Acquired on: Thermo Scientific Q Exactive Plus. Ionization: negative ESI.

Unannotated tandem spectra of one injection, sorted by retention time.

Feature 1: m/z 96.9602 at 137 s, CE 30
78.959 13
79.957 4
96.960 100

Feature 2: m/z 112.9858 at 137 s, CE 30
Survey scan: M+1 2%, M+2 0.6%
55.585 94
69.858 95
70.944 93
78.128 81
80.237 100
88.398 90

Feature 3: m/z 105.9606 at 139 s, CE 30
54.086 86
63.972 85
73.887 98
74.725 100
79.376 92
93.181 88

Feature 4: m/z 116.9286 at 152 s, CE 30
72.486 100
81.999 85
102.512 89

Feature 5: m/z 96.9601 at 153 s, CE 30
78.959 18
79.957 4
96.960 100

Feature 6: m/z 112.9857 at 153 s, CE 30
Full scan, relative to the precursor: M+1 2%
95.017 89
95.460 100
108.689 93

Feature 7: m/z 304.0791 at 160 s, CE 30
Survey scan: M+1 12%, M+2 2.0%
61.988 100

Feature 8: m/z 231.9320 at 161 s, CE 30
69.040 3
72.009 4
99.926 9
115.921 5
130.088 3
147.045 22
164.072 100
175.942 3
187.109 6
187.942 5

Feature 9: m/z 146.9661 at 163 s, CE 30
61.988 100
64.904 4
79.911 4
86.034 4
102.949 11
107.844 5

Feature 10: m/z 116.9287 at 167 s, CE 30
52.430 72
54.688 71
59.900 77
69.052 100
99.299 77

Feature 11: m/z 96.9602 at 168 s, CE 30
78.959 19
79.957 5
96.960 100

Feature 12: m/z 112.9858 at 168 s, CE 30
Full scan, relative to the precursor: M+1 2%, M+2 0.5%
67.643 100
76.942 93

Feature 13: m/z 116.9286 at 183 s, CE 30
70.195 77
94.610 76
95.331 86
113.783 100

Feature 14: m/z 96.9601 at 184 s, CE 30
78.959 22
79.957 4
96.960 100

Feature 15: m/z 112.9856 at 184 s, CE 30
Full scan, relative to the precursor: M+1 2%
53.250 54
53.856 58
63.455 59
69.516 100
70.482 57
97.442 73

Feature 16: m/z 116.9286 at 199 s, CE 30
54.484 70
54.613 70
59.130 69
63.459 83
70.316 100

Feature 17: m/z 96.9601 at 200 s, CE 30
78.959 24
79.957 4
96.960 100

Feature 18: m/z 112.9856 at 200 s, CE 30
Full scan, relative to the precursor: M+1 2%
78.883 100

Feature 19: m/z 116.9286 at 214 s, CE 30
84.446 90
111.463 100

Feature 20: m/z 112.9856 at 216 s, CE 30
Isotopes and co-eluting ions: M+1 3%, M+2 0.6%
50.474 80
70.795 95
83.268 100

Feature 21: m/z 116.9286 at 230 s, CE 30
74.746 80
91.833 80
99.256 87
102.400 89
108.968 100

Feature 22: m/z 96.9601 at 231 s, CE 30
78.959 28
79.957 4
96.960 100

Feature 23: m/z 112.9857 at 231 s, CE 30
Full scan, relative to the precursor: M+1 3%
53.855 100
85.469 100

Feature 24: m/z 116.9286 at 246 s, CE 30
64.692 90
73.365 93
112.820 100

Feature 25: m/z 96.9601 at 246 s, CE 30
70.072 1
78.959 35
79.957 4
96.960 100

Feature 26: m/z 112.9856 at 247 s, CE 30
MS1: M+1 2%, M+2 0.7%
50.480 93
75.516 100
96.723 92
97.437 100

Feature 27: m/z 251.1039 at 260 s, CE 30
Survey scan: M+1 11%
59.014 14
71.025 5
72.993 7
73.041 100
81.089 5
101.024 19
147.046 20
154.145 5
164.072 31
221.093 78

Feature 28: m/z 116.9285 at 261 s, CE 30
69.005 100
97.441 58
112.518 28

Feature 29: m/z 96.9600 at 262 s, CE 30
70.073 1
78.959 37
79.957 4
96.960 100

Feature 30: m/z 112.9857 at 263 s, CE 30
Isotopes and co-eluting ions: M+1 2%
52.485 79
60.139 86
65.712 86
66.679 92
66.897 100
89.628 90

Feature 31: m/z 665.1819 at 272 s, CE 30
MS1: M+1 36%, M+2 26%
72.009 4
203.082 8
213.012 18
259.017 8
275.013 8
284.013 6
330.018 15
461.092 100
462.097 10
665.180 16

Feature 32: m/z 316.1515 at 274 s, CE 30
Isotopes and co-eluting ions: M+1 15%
124.040 25
130.087 55
141.067 31
143.119 15
167.046 28
187.109 14
228.136 36
254.152 36
298.141 100
316.155 77

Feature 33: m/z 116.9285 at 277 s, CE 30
53.555 86
64.613 82
71.760 87
97.440 100
109.415 83
113.939 94

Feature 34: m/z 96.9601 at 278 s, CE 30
70.073 1
70.076 1
78.959 38
79.957 4
96.960 100

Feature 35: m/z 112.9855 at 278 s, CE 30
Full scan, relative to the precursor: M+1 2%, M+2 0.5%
53.479 100
59.790 85
108.013 100

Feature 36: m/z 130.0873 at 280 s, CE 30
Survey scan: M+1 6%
65.614 100

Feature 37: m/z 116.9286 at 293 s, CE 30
59.784 59
62.636 71
65.904 52
70.077 100
70.563 61
91.810 72

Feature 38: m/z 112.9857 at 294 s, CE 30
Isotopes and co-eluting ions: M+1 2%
54.559 94
74.268 100

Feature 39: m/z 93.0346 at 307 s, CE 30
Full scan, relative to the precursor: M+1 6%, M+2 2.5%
56.247 3
93.034 100

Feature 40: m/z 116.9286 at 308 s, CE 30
61.943 94
80.252 85
82.287 100
90.536 91

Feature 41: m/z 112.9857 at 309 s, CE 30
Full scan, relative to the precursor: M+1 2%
51.069 77
53.564 82
56.105 83
97.440 100
98.104 93
110.983 94

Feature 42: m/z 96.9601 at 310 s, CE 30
70.615 1
78.959 44
79.957 5
96.960 100

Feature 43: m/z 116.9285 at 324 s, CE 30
61.222 93
62.329 100
62.654 91

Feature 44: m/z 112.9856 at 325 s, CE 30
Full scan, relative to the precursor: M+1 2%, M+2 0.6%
58.138 71
61.211 100
84.047 72
84.631 66
94.427 67
94.833 71
97.440 83
105.643 82

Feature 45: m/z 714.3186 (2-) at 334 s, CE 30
113.036 10
118.051 7
171.077 9
224.104 7
279.110 8
354.140 10
398.169 8
421.220 8
705.317 7
714.319 100

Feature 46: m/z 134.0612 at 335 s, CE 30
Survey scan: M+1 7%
56.917 29
65.791 29
66.130 27
68.405 100
68.409 57
68.884 27
72.279 27
75.207 26
83.387 32
97.440 87

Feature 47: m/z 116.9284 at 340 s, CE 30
63.337 93
64.845 100
74.300 86
87.162 83
94.067 84
108.121 85
112.717 91

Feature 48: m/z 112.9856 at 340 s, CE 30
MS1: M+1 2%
65.208 100
80.150 91
80.638 92

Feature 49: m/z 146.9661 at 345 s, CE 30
52.926 4
56.031 4
61.988 100
87.925 11
94.070 4
102.949 23
123.946 8

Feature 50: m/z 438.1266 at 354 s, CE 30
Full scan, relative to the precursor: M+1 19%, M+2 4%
61.988 100

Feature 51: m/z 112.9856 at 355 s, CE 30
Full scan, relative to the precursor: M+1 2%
61.018 85
62.250 79
62.732 80
62.834 96
63.544 81
65.937 100
75.471 80
94.256 90
96.755 84
102.118 84

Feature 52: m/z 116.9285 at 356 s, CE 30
55.626 91
60.481 89
80.066 96
115.360 100

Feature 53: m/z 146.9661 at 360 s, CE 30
61.988 100
87.925 7
91.128 3
102.949 17
123.946 4

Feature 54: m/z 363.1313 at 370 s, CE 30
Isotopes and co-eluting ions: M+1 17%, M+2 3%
61.988 100
257.129 3

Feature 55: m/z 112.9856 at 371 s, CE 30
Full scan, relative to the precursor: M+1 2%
51.554 86
57.560 79
58.779 100
67.993 85
79.649 82
90.424 86
101.040 96

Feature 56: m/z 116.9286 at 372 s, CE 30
52.157 80
52.607 78
54.126 90
81.234 96
87.721 100

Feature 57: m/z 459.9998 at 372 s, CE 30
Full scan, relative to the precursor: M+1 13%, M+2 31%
61.988 100
67.991 3
67.995 6

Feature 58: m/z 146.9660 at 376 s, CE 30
61.988 100
84.986 4
87.925 9
90.115 3
102.948 19

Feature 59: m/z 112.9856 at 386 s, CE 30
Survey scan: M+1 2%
71.024 83
71.939 72
84.036 81
97.441 100

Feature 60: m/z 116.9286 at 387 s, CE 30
57.297 93
60.858 84
65.289 88
71.453 78
97.440 100

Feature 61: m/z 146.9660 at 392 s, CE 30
54.021 2
61.988 100
80.057 2
87.925 7
102.949 18
123.947 3

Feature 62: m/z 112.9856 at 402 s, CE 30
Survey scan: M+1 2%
52.053 93
85.601 77
86.523 100
110.480 97

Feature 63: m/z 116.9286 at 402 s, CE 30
56.754 100
69.455 85
90.343 87
108.982 91

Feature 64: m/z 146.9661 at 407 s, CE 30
61.988 100
79.974 3
87.925 7
102.949 21
123.946 5

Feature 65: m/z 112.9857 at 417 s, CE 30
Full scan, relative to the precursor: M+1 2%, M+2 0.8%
50.729 72
69.766 100
103.514 72
109.364 88

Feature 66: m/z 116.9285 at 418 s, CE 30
85.692 100

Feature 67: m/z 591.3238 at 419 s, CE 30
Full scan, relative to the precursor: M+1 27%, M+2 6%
73.083 86
85.084 75
193.991 87
214.827 95
225.770 100
350.713 84

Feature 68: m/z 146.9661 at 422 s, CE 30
61.988 100
87.925 5
102.949 13
142.017 2

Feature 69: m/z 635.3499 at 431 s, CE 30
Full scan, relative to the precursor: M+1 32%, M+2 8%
61.988 100
72.910 61
74.053 58
82.963 62
84.023 59
92.052 66
220.814 63
582.882 95

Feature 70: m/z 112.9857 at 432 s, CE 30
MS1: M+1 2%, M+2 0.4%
57.148 96
57.711 94
82.182 93
97.440 100

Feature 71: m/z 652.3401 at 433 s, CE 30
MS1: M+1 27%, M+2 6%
61.988 100

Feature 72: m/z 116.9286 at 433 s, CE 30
52.029 91
66.058 95
74.029 100
91.063 95

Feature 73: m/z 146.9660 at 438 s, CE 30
58.959 3
61.988 100
63.050 2
87.925 7
102.949 19
123.946 4

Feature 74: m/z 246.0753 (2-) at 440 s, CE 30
61.988 5
68.912 4
96.960 71
97.441 3
162.839 3
187.861 6
246.075 100
395.189 12
396.194 3
457.802 2

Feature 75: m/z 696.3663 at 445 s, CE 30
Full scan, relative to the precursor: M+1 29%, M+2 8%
61.988 100

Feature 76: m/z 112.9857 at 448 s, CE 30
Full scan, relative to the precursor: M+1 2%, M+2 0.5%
50.336 80
52.046 81
58.034 83
59.372 82
59.663 75
67.918 77
78.208 100

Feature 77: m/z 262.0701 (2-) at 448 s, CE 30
70.611 2
96.960 24
134.224 1
181.879 1
188.069 1
262.070 100
269.930 1
314.431 1
427.178 4
428.187 2

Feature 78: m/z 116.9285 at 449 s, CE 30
50.314 83
52.393 95
52.531 99
62.322 79
68.205 93
69.462 83
71.651 100
85.163 98
94.913 84

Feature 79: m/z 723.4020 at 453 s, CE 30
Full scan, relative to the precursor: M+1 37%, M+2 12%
61.988 100
106.940 37
152.901 40
516.035 43
583.131 46
622.238 52

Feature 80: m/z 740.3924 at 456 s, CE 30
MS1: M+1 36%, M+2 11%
61.988 100

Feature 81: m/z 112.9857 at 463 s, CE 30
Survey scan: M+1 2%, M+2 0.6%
56.457 79
56.470 80
60.403 100
61.684 84
68.906 81
73.304 80
97.882 78

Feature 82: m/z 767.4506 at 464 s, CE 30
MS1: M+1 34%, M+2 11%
61.988 100
121.119 60
225.130 75
240.938 63

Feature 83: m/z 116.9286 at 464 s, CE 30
102.701 100
104.305 69

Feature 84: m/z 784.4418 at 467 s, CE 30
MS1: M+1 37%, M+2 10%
61.988 100
97.437 4

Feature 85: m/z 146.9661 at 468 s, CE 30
61.988 100
67.974 2
82.026 2
87.925 5
102.949 15
123.946 3

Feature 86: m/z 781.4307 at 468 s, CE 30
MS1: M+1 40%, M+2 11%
105.114 70
288.203 76
741.671 90
772.352 100
772.498 95

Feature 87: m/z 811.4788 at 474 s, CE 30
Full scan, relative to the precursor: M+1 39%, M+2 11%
61.988 77
69.878 64
222.914 68
512.099 84
553.027 78
736.198 72
772.676 100

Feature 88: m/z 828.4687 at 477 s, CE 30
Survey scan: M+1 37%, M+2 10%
61.988 100

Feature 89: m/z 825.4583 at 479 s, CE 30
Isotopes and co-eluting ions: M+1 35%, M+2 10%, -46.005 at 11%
108.987 62
379.734 69
459.150 76
478.379 75
485.015 85
585.327 100
586.700 71
772.181 92

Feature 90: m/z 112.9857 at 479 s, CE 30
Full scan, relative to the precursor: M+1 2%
62.531 89
71.051 88
71.847 86
88.040 76
91.575 100

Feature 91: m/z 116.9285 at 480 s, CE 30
69.641 88
92.619 100
94.431 85
105.015 89

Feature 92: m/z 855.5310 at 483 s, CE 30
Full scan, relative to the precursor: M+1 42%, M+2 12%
61.988 100
82.085 61
129.097 62
193.006 64
206.087 59
382.400 61
385.880 68
564.007 63
594.499 65
720.782 91

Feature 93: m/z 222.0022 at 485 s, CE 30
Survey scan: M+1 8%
61.988 13
93.035 14
137.024 100
138.028 3
162.839 3
164.836 8
176.837 8

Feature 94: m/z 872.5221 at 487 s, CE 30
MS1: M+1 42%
61.988 100
457.834 3
665.627 2
864.870 2

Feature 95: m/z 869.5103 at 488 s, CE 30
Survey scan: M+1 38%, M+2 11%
87.876 74
149.107 86
160.055 100
203.221 71
261.197 88
305.998 87
575.985 95
693.939 98

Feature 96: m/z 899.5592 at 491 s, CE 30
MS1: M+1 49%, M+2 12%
83.531 87
84.324 73
219.380 83
220.602 79
323.410 80
368.963 98
813.339 100

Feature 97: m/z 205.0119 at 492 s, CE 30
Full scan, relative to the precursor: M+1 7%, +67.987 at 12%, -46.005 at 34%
68.860 3
68.864 4
93.034 15
97.441 3
137.024 100
138.028 4

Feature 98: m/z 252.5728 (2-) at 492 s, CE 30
68.387 11
79.957 100
97.440 7
103.920 6
209.004 5
243.033 5
252.573 93
262.112 68
263.115 7
425.189 6

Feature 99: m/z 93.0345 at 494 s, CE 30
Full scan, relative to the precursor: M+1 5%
65.040 2
93.034 100

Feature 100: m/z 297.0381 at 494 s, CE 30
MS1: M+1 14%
93.035 15
96.960 6
137.024 100
138.028 2
217.161 2
297.039 5
